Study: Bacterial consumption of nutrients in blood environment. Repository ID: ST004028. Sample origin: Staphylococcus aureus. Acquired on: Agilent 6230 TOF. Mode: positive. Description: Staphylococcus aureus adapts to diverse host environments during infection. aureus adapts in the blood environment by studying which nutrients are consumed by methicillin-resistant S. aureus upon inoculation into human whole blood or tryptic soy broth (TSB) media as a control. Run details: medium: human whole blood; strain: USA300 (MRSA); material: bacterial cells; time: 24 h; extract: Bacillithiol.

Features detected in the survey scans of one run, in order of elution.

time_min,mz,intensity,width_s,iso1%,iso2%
15.65,173.032,3.4e4,233,-,-
15.65,76.033,2.0e4,12,-,-
15.66,229.122,2.1e4,71,-,-
15.66,273.087,1.0e4,16,-,-
15.66,154.071,7.8e3,18,-,-
15.68,205.058,1.7e4,29,-,-
15.70,317.128,2.1e4,73,-,-
15.70,56.976,1.8e4,262,-,-
15.70,315.029,1.4e4,136,-,-
15.70,216.077,1.1e4,31,-,-
15.70,236.097,1.1e4,5,-,-
15.70,142.075,9.3e3,24,-,-
15.71,132.073,3.0e4,125,-,-
15.71,112.555,1.6e4,8,-,-
15.71,262.102,1.4e4,30,-,-
15.71,232.104,1.3e4,30,-,-
15.71,176.042,1.3e4,96,-,-
15.71,135.015,1.1e4,173,-,-
15.73,228.099,3.3e4,219,-,-
15.73,172.031,1.9e4,204,-,-
15.73,223.094,1.6e4,50,-,-
15.73,302.971,1.5e4,97,-,-
15.73,170.073,1.3e4,13,-,-
15.73,272.968,1.1e4,44,-,-
15.73,277.095,9.9e3,31,-,-
15.73,104.058,9.7e3,43,-,-
15.73,219.058,9.4e3,47,-,-
15.75,317.123,2.2e4,9,-,-
15.75,252.986,2.0e4,13,-,-
15.75,205.053,1.7e4,11,-,-
15.75,200.036,1.6e4,11,-,-
15.75,246.121,1.3e4,34,-,-
15.75,285.090,1.3e4,29,-,-
15.75,182.993,1.2e4,29,-,-
15.75,179.541,1.2e4,242,-,-
15.75,189.058,1.1e4,73,-,-
15.75,145.006,9.0e3,46,-,-
15.76,76.032,2.3e4,11,-,-
15.76,252.990,1.8e4,19,-,-
15.76,248.087,1.6e4,19,-,-
15.76,272.090,1.3e4,57,-,-
15.76,310.057,1.2e4,117,-,-
15.76,327.085,9.5e3,7,-,-
15.76,150.572,7.9e3,101,-,-
15.78,231.107,4.4e4,113,-,-
15.78,112.551,1.8e4,19,-,-
15.78,288.113,1.2e4,130,-,-
15.80,203.063,2.4e4,109,-,-
15.80,196.091,1.5e4,36,-,-
15.80,322.191,1.5e4,12,-,-
15.80,262.097,1.3e4,14,-,-
15.80,113.047,1.1e4,86,-,-
15.80,147.006,1.1e4,41,-,-
15.80,319.138,8.7e3,16,-,-
15.81,241.107,4.1e4,90,-,-
15.81,115.044,3.9e4,213,-,-
15.81,273.077,1.1e4,7,-,-
15.81,276.083,9.3e3,31,-,-
15.81,345.015,8.9e3,99,-,-
15.83,199.017,4.0e4,36,-,-
15.83,263.088,2.3e4,179,-,-
15.83,291.095,1.2e4,95,-,-
15.83,172.083,9.1e3,29,-,-
15.83,389.035,8.0e3,38,-,-
15.86,76.038,2.1e4,19,-,-
15.86,293.108,2.0e4,33,-,-
15.86,235.084,1.4e4,10,-,-
15.86,178.120,1.4e4,22,-,-
15.86,171.069,1.3e4,13,-,-
15.86,337.056,1.3e4,9,-,-
15.86,121.555,8.9e3,94,-,-
15.88,271.096,1.8e4,19,-,-
15.88,303.093,1.6e4,182,-,-
15.88,236.099,1.0e4,15,-,-
15.90,222.107,1.2e4,34,-,-
15.90,362.988,1.0e4,27,-,-
15.91,246.062,2.7e4,127,-,-
15.93,277.000,9.5e3,33,-,-
15.95,132.104,1.6e4,9,-,-
15.95,337.054,1.4e4,118,-,-
15.95,287.085,1.4e4,13,-,-
15.95,352.959,1.0e4,47,-,-
15.96,322.185,1.4e4,16,-,-
15.96,279.092,1.4e4,108,-,-
15.96,251.110,9.9e3,22,-,-
15.96,362.981,9.9e3,52,-,-
15.96,327.077,8.1e3,9,-,-
15.98,307.107,1.7e4,80,-,-
15.98,216.072,1.0e4,7,-,-
16.00,229.054,2.1e4,84,-,-
16.01,249.089,1.1e4,13,-,-
16.03,321.029,1.0e4,155,-,-
16.05,293.106,2.0e4,84,-,-
16.05,271.100,2.0e4,6,-,-
16.05,235.083,1.3e4,8,-,-
16.06,305.112,1.3e4,105,-,-
16.06,216.077,9.8e3,10,-,-
16.08,182.071,1.9e4,14,-,-
16.08,115.081,1.3e4,11,-,-
16.08,276.994,9.7e3,69,-,-
16.08,276.086,8.5e3,12,-,-
16.10,192.052,1.6e4,106,-,-
16.10,223.094,1.4e4,8,-,-
16.10,219.058,8.8e3,15,-,-
16.10,394.993,8.5e3,35,-,-
16.11,132.081,2.4e4,6,-,-
16.11,205.051,1.4e4,36,-,-
16.13,273.071,1.2e4,17,-,-
16.15,327.084,9.5e3,13,-,-
16.16,252.990,1.3e4,10,-,-
16.18,196.089,1.3e4,12,-,-
16.18,237.098,1.3e4,8,-,-
16.18,185.599,1.0e4,78,-,-
16.20,241.099,3.8e4,14,-,-
16.20,215.107,1.7e4,12,-,-
16.20,217.113,1.5e4,9,-,-
16.20,322.185,1.5e4,11,-,-
16.23,285.094,1.3e4,17,-,-
16.23,165.005,7.9e3,17,-,-
16.26,271.107,2.7e4,10,-,-
16.26,182.091,1.9e4,16,-,-
16.28,171.073,1.2e4,12,-,-
16.30,188.059,1.5e4,33,-,-
16.31,178.120,9.2e3,9,-,-
16.33,322.191,1.5e4,10,-,-
16.35,228.097,2.8e4,14,-,-
16.35,134.085,2.3e4,117,-,-
16.35,262.094,1.4e4,30,-,-
16.36,142.068,1.0e4,4,-,-
16.36,189.061,1.0e4,25,-,-
16.40,145.011,7.8e3,23,-,-
16.43,170.074,1.4e4,45,-,-
16.43,171.073,1.3e4,9,-,-
16.45,123.015,2.0e4,8,-,-
16.46,112.550,1.5e4,32,-,-
16.46,237.101,1.4e4,21,-,-
16.50,199.015,3.6e4,100,-,-
16.50,221.110,2.7e4,20,-,-
16.50,235.082,1.3e4,15,-,-
16.50,327.078,9.4e3,9,-,-
16.51,241.095,3.7e4,39,-,-
16.51,132.076,2.7e4,11,-,-
16.51,200.025,1.8e4,27,-,-
16.51,112.553,1.5e4,39,-,-
16.53,188.057,1.6e4,10,-,-
16.53,172.083,1.1e4,17,-,-
16.56,219.054,9.3e3,6,-,-
16.56,299.084,8.9e3,12,-,-
16.56,104.060,8.3e3,28,-,-
16.56,191.059,7.9e3,12,-,-
16.58,236.090,9.6e3,14,-,-
16.60,228.097,2.9e4,14,-,-
16.60,216.077,9.3e3,10,-,-
16.61,219.130,7.9e3,16,-,-
16.63,322.190,1.5e4,21,-,-
16.63,165.006,7.8e3,75,-,-
16.65,248.085,1.5e4,51,-,-
16.66,215.104,1.9e4,72,-,-
16.68,92.067,1.6e4,131,-,-
16.68,299.093,8.0e3,26,-,-
16.70,173.067,4.1e4,13,-,-
16.70,229.116,2.6e4,127,-,-
16.70,362.981,1.0e4,50,-,-
16.71,175.032,1.2e4,25,-,-
16.75,285.101,1.3e4,27,-,-
16.75,219.058,9.3e3,21,-,-
16.75,369.991,7.9e3,294,-,-
16.76,173.077,4.2e4,24,-,-
16.76,248.081,1.4e4,9,-,-
16.78,145.009,7.9e3,18,-,-
16.80,210.100,2.1e4,75,-,-
16.80,175.035,1.1e4,41,-,-
16.80,185.596,9.9e3,29,-,-
16.81,233.059,1.9e4,7,-,-
16.81,216.079,1.0e4,13,-,-
16.81,147.003,9.7e3,58,-,-
16.85,352.962,9.2e3,23,-,-
16.86,269.115,4.0e4,11,-,-
16.86,273.079,1.2e4,27,-,-
16.88,221.117,2.5e4,22,-,-
16.88,113.044,9.8e3,4,-,-
16.91,173.032,3.0e4,24,-,-
16.91,172.089,1.2e4,58,-,-
16.91,352.959,9.6e3,39,-,-
16.91,236.109,8.9e3,9,-,-
16.93,205.051,1.5e4,69,-,-
16.95,322.185,1.6e4,38,-,-
16.95,149.577,1.2e4,215,-,-
16.96,195.064,5.6e4,326,-,-
16.96,76.037,2.1e4,82,-,-
16.96,200.022,2.0e4,24,-,-
16.96,188.060,1.8e4,58,-,-
16.96,212.098,9.9e3,79,-,-
16.98,173.067,4.2e4,18,-,-
16.98,112.552,1.7e4,140,-,-
16.98,232.103,1.3e4,57,-,-
16.98,133.559,9.8e3,544,-,-
16.98,327.077,9.4e3,32,-,-
16.98,309.130,8.2e3,8,-,-
17.00,295.134,1.1e4,6,-,-
17.00,369.064,7.8e3,157,-,-
17.01,108.106,1.1e4,176,-,-
17.03,251.108,1.3e4,16,-,-
17.03,142.069,1.1e4,35,-,-
17.05,170.074,1.5e4,56,-,-
17.08,270.111,1.3e4,104,-,-
17.08,189.061,9.1e3,20,-,-
17.10,104.061,8.7e3,10,-,-
17.11,132.080,2.6e4,49,-,-
17.11,307.110,1.8e4,52,-,-
17.13,159.011,3.2e4,106,-,-
17.13,182.095,2.0e4,77,-,-
17.15,248.084,1.5e4,43,-,-
17.15,262.089,1.2e4,6,-,-
17.15,154.069,7.9e3,62,-,-
17.16,229.055,1.9e4,149,-,-
17.16,285.107,1.6e4,40,-,-
17.16,291.098,9.9e3,21,-,-
17.18,173.068,4.3e4,12,-,-
17.20,251.113,1.6e4,27,-,-
17.20,199.089,1.1e4,6,-,-
17.20,153.073,1.0e4,238,-,-
17.21,215.110,2.2e4,24,-,-
17.21,278.215,1.7e4,15,-,-
17.21,171.083,1.6e4,15,-,-
17.21,176.043,9.7e3,50,-,-
17.23,149.117,2.6e4,7,-,-
17.23,145.007,7.8e3,27,-,-
17.26,302.972,1.1e4,38,-,-
17.28,149.580,1.0e4,14,-,-
17.30,310.059,1.1e4,13,-,-
17.30,216.083,9.9e3,12,-,-
17.30,276.992,9.2e3,88,-,-
17.30,224.102,8.4e3,66,-,-
17.31,295.139,1.2e4,13,-,-
17.31,189.060,1.0e4,10,-,-
17.33,277.106,9.7e3,4,-,-
17.33,147.003,8.6e3,12,-,-
17.35,293.112,2.0e4,37,-,-
17.36,200.007,2.3e4,36,-,-
17.36,233.075,1.7e4,7,-,-
17.36,200.050,1.5e4,36,-,-
17.36,252.992,9.9e3,33,-,-
17.36,254.105,7.8e3,52,-,-
17.40,173.032,3.1e4,10,-,-
17.40,185.597,1.1e4,40,-,-
17.40,309.132,1.0e4,24,-,-
17.41,241.089,3.7e4,68,-,-
17.41,175.031,1.2e4,14,-,-
17.41,113.048,9.8e3,21,-,-
17.43,215.113,2.2e4,12,-,-
17.43,311.153,1.2e4,65,-,-
17.43,273.077,1.1e4,9,-,-
17.45,159.011,2.7e4,90,-,-
17.45,291.099,1.1e4,40,-,-
17.46,231.107,4.1e4,46,-,-
17.46,210.100,2.3e4,39,-,-
17.46,297.123,8.4e3,9,-,-
17.48,281.114,8.4e3,12,-,-
17.50,173.077,4.4e4,10,-,-
17.50,311.148,1.2e4,8,-,-
17.50,216.080,9.6e3,17,-,-
17.51,319.136,8.3e3,164,-,-
17.53,251.115,2.0e4,17,-,-
17.53,171.084,1.7e4,14,-,-
17.55,219.056,9.6e3,49,-,-
17.60,278.211,1.8e4,79,-,-
17.60,188.125,7.9e3,35,-,-
17.61,272.967,9.9e3,121,-,-
17.61,254.109,9.2e3,17,-,-
17.63,142.069,1.3e4,46,-,-
17.63,104.059,9.7e3,41,-,-
17.66,251.118,2.4e4,16,-,-
17.66,233.075,1.9e4,60,-,-
17.66,235.098,1.5e4,36,-,-
17.66,272.097,1.3e4,79,-,-
17.66,327.076,9.6e3,51,-,-
17.66,145.004,8.6e3,37,-,-
17.68,280.176,1.2e4,14,-,-
17.70,147.001,9.2e3,41,-,-
17.71,178.120,9.9e3,31,-,-
17.71,352.956,9.0e3,9,-,-
17.73,223.101,2.0e4,15,-,-
17.73,170.075,1.4e4,10,-,-
17.73,311.154,1.4e4,12,-,-
17.73,185.594,1.0e4,6,-,-
17.73,216.077,9.8e3,10,-,-
17.76,270.114,1.2e4,15,-,-
17.76,224.103,7.9e3,24,-,-
17.80,199.089,1.1e4,8,-,-
17.80,277.100,1.1e4,33,-,-
17.80,147.000,9.8e3,39,-,-
17.81,173.077,4.5e4,53,-,-
17.81,307.112,1.7e4,74,-,-
17.85,173.031,2.9e4,53,-,-
17.85,273.081,1.1e4,17,-,-
17.85,175.037,1.1e4,13,-,-
17.85,352.961,9.3e3,24,-,-
17.86,215.114,2.4e4,29,-,-
17.86,182.095,1.9e4,12,-,-
17.86,272.099,1.2e4,25,-,-
17.86,204.125,9.8e3,216,-,-
17.88,281.122,1.0e4,15,-,-
17.88,212.100,9.2e3,14,-,-
17.88,316.977,8.2e3,31,-,-
17.88,219.055,8.0e3,4,-,-
17.90,132.080,2.8e4,41,-,-
17.90,279.097,1.4e4,28,-,-
17.93,246.064,2.4e4,49,-,-
17.95,200.007,2.1e4,23,-,-
17.95,113.047,9.8e3,31,-,-
17.95,147.004,8.1e3,12,-,-
17.96,322.191,1.6e4,12,-,-
17.98,149.120,2.8e4,48,-,-
17.98,249.102,1.7e4,38,-,-
17.98,285.113,1.5e4,6,-,-
17.98,199.127,8.0e3,15,-,-
18.00,302.973,1.1e4,39,-,-
18.01,189.061,9.2e3,54,-,-
18.03,297.144,9.3e3,9,-,-
18.03,254.112,9.0e3,7,-,-
18.05,115.081,1.4e4,23,-,-
18.05,176.043,1.1e4,240,-,-
18.06,305.111,1.2e4,13,-,-
18.06,175.030,9.1e3,8,-,-
18.08,185.598,1.1e4,41,-,-
18.10,232.105,1.6e4,63,-,-
18.10,248.084,1.4e4,39,-,-
18.11,216.081,9.6e3,26,-,-
18.11,362.979,8.8e3,18,-,-
18.13,192.063,1.4e4,12,-,-
18.13,280.176,1.3e4,20,-,-
18.15,235.100,1.5e4,25,-,-
18.16,269.116,5.3e4,75,-,-
18.16,170.073,1.4e4,42,-,-
18.18,293.172,1.4e4,153,-,-
18.18,291.103,1.0e4,14,-,-
18.19,132.079,3.0e4,8,-,-
18.19,223.098,2.1e4,163,-,-
18.19,279.099,1.3e4,5,-,-
18.19,212.103,9.1e3,43,-,-
18.19,252.992,8.4e3,13,-,-
18.21,276.087,9.8e3,11,-,-
18.21,352.954,8.6e3,10,-,-
18.21,266.107,8.0e3,11,-,-
18.23,182.097,2.0e4,35,-,-
18.23,278.206,1.6e4,24,-,-
18.23,224.102,8.8e3,7,-,-
18.24,205.057,1.5e4,25,-,-
18.26,205.055,1.6e4,29,-,-
18.26,311.153,1.6e4,37,-,-
18.26,322.185,1.5e4,14,-,-
18.26,219.056,9.6e3,22,-,-
18.28,241.090,3.6e4,19,-,-
18.29,132.074,2.5e4,6,-,-
18.36,132.080,2.8e4,17,-,-
18.36,313.156,9.0e3,19,-,-
18.38,149.118,2.9e4,23,-,-
18.38,272.100,1.1e4,17,-,-
18.38,189.061,9.5e3,28,-,-
18.39,200.052,1.5e4,13,-,-
18.39,394.993,1.0e4,166,-,-
18.41,228.097,2.7e4,8,-,-
18.41,159.008,2.4e4,17,-,-
18.41,130.536,9.5e3,361,-,-
18.41,297.148,9.4e3,8,-,-
18.41,154.073,7.9e3,13,-,-
18.43,145.006,7.9e3,41,-,-
18.44,142.072,1.1e4,14,-,-
18.46,235.103,1.4e4,12,-,-
18.46,175.038,1.0e4,12,-,-
18.48,248.084,1.4e4,27,-,-
18.48,236.114,1.0e4,7,-,-
18.49,262.094,1.3e4,14,-,-
18.49,315.029,1.2e4,133,-,-
18.49,212.104,8.8e3,7,-,-
18.49,276.093,8.5e3,19,-,-
18.51,311.149,1.9e4,10,-,-
18.51,329.157,8.4e3,103,-,-
18.53,195.098,4.0e4,110,-,-
18.53,159.075,8.6e3,10,-,-
18.54,196.094,1.6e4,199,-,-
18.54,92.067,1.6e4,57,-,-
18.54,270.118,1.1e4,23,-,-
18.56,192.062,1.5e4,39,-,-
18.56,199.084,1.2e4,16,-,-
18.56,305.114,1.2e4,34,-,-
18.56,277.107,1.1e4,25,-,-
18.56,219.058,9.2e3,23,-,-
18.58,293.126,2.0e4,16,-,-
18.58,232.106,1.7e4,129,-,-
18.59,142.068,1.3e4,36,-,-
18.59,147.002,9.3e3,29,-,-
18.59,266.106,8.6e3,10,-,-
18.61,172.033,1.2e4,6,-,-
18.61,312.147,8.2e3,8,-,-
18.63,295.207,2.0e4,121,-,-
18.64,171.087,1.9e4,12,-,-
18.64,206.657,1.4e4,192,-,-
18.64,240.117,1.0e4,8,-,-
